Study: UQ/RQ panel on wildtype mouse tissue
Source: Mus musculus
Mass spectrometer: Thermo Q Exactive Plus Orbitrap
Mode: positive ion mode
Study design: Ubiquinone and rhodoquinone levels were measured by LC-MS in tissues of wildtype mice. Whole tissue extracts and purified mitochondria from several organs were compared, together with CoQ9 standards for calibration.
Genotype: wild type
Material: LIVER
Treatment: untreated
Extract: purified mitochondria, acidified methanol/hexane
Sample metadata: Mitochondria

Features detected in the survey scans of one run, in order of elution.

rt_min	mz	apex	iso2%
10.77	913.436	3.0e4	-
10.77	900.550	3.8e4	-
10.78	927.511	1.9e4	-
10.78	863.565	2.1e4	-
10.78	802.470	4.3e4	-
10.78	841.451	2.4e4	-
10.79	754.546	2.5e4	-
10.79	830.547	2.2e4	-
10.79	900.745	1.9e4	-
10.79	928.765	4.1e4	-
10.79	912.556	2.0e4	-
10.79	815.690	2.8e4	-
10.79	817.436	1.9e4	-
10.80	805.504	2.6e4	-
10.80	862.560	2.9e4	-
10.81	709.511	2.5e4	-
10.81	899.495	1.8e4	-
10.81	821.446	2.4e4	-
10.81	839.561	2.1e4	-
10.81	854.564	1.9e4	-
10.82	900.574	3.5e4	-
10.82	802.483	3.7e4	-
10.82	853.562	2.5e4	-
10.83	798.597	3.4e4	-
10.83	826.472	2.3e4	-
10.83	801.500	2.1e4	-
10.83	716.732	2.9e4	-
10.83	913.441	2.3e4	-
10.83	815.694	2.6e4	-
10.84	772.594	4.0e4	-
10.84	908.525	3.2e4	-
10.84	864.451	2.1e4	-
10.84	862.554	3.4e4	-
10.84	824.454	2.9e4	-
10.85	874.523	2.3e4	-
10.85	814.702	5.3e4	-
10.85	842.461	2.0e4	-
10.85	882.516	4.3e4	-
10.85	943.486	2.0e4	-
10.85	826.494	1.9e4	-
